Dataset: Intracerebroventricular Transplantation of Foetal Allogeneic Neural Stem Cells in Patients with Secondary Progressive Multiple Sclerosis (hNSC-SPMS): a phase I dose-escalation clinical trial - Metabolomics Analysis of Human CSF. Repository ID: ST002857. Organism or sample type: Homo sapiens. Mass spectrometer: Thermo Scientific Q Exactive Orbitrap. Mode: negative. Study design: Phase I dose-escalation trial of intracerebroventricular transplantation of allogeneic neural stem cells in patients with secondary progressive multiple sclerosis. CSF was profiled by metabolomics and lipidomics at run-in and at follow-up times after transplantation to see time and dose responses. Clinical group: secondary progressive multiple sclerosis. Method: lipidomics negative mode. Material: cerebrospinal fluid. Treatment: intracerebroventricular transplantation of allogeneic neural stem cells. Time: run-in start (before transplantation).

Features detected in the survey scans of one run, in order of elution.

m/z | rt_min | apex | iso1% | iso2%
227.0220 | 0.06 | 9.1e3 | - | -
372.0667 | 0.07 | 6.8e3 | - | -
237.1438 | 0.08 | 8.4e3 | - | -
156.0768 | 0.08 | 8.1e3 | - | -
522.0837 | 0.08 | 9.9e3 | - | -
231.1138 | 0.08 | 8.1e3 | - | -
253.1197 | 0.10 | 9.4e3 | - | -
242.1045 | 0.10 | 9.0e3 | - | -
304.1671 | 0.10 | 8.8e3 | - | -
203.0821 | 0.10 | 8.2e3 | - | -
194.1181 | 0.10 | 7.6e3 | - | -
248.1042 | 0.10 | 7.2e3 | - | -
150.0744 | 0.10 | 8.9e3 | - | -
288.1823 | 0.10 | 8.1e3 | - | -
148.0870 | 0.10 | 7.4e3 | - | -
272.8610 | 0.10 | 6.2e3 | - | -
144.1019 | 0.11 | 1.0e4 | - | -
298.1774 | 0.11 | 9.9e3 | - | -
317.1623 | 0.11 | 9.4e3 | - | -
212.0933 | 0.11 | 9.3e3 | - | -
256.1304 | 0.11 | 9.2e3 | - | -
303.1830 | 0.11 | 9.1e3 | - | -
133.0508 | 0.11 | 8.7e3 | - | -
213.0778 | 0.11 | 8.5e3 | - | -
303.1467 | 0.11 | 8.5e3 | - | -
242.1509 | 0.11 | 8.4e3 | - | -
172.0509 | 0.11 | 7.5e3 | - | -
271.1204 | 0.11 | 9.3e3 | - | -
155.0704 | 0.12 | 7.2e3 | - | -
158.0351 | 0.13 | 7.7e3 | - | -
194.8827 | 0.13 | 9.3e3 | - | -
272.1409 | 0.13 | 9.0e3 | - | -
177.0856 | 0.14 | 9.3e3 | - | -
225.1857 | 0.14 | 9.3e3 | - | -
285.1361 | 0.14 | 8.2e3 | - | -
188.0100 | 0.14 | 7.6e3 | - | -
163.8395 | 0.20 | 1.0e5 | - | -
350.9014 | 0.20 | 9.2e4 | - | -
482.6698 | 0.25 | 1.1e5 | - | -
282.7782 | 0.25 | 1.1e5 | - | -
544.6225 | 0.25 | 1.0e5 | - | -
540.6285 | 0.25 | 9.7e4 | - | -
204.9411 | 0.25 | 9.1e4 | - | -
194.9850 | 0.25 | 9.0e4 | - | -
572.1130 | 0.25 | 8.9e4 | - | -
636.7206 | 0.27 | 1.1e5 | - | -
530.7846 | 0.27 | 9.8e4 | - | -
736.6930 | 0.27 | 9.4e4 | - | -
474.9963 | 0.27 | 9.1e4 | - | -
770.6898 | 0.27 | 8.9e4 | - | -
275.0543 | 0.27 | 8.7e4 | - | -
320.8842 | 0.27 | 8.6e4 | - | -
390.7969 | 0.27 | 8.5e4 | - | -
728.9037 | 0.29 | 1.1e5 | - | -
540.7695 | 0.29 | 1.1e5 | - | -
474.7969 | 0.29 | 1.0e5 | - | -
316.8068 | 0.29 | 1.0e5 | - | -
450.9515 | 0.29 | 9.1e4 | - | -
326.9191 | 0.29 | 9.0e4 | - | -
576.8768 | 0.29 | 9.0e4 | - | -
436.9141 | 0.29 | 8.6e4 | - | -
578.8733 | 0.29 | 8.6e4 | - | -
518.9173 | 0.31 | 1.0e5 | - | -
728.8213 | 0.31 | 9.9e4 | - | -
214.9234 | 0.31 | 9.5e4 | - | -
460.8484 | 0.31 | 8.4e4 | - | -
391.0718 | 0.31 | 8.0e4 | - | -
602.9185 | 0.31 | 7.6e4 | - | -
888.9141 | 0.31 | 7.3e4 | - | -
670.8617 | 0.33 | 9.1e4 | - | -
624.8825 | 0.33 | 8.4e4 | - | -
594.9756 | 0.33 | 7.6e4 | - | -
510.9360 | 0.33 | 6.7e4 | - | -
385.0085 | 0.33 | 6.5e4 | - | -
331.0002 | 0.35 | 1.1e5 | - | -
568.9777 | 0.35 | 1.1e5 | - | -
880.9613 | 0.35 | 9.7e4 | - | -
731.0127 | 0.35 | 9.6e4 | - | -
812.9382 | 0.35 | 9.2e4 | - | -
592.9393 | 0.35 | 8.8e4 | - | -
674.9426 | 0.35 | 7.4e4 | - | -
418.9486 | 0.35 | 5.3e4 | - | -
305.0591 | 0.37 | 1.1e5 | - | -
902.9250 | 0.37 | 1.1e5 | - | -
730.9310 | 0.37 | 1.0e5 | - | -
598.9552 | 0.37 | 9.7e4 | - | -
754.9760 | 0.37 | 9.6e4 | - | -
442.9929 | 0.37 | 9.3e4 | - | -
724.9847 | 0.37 | 9.0e4 | - | -
524.9959 | 0.37 | 8.4e4 | - | -
224.9335 | 0.37 | 8.2e4 | - | -
844.9648 | 0.37 | 7.9e4 | - | -
926.9680 | 0.37 | 7.9e4 | - | -
700.9403 | 0.37 | 7.8e4 | - | -
860.9961 | 0.37 | 7.1e4 | - | -
606.9159 | 0.37 | 6.6e4 | - | -
360.9900 | 0.37 | 6.2e4 | - | -
548.9572 | 0.37 | 4.7e4 | - | -
680.9586 | 0.39 | 1.0e5 | - | -
560.9779 | 0.39 | 1.0e5 | - | -
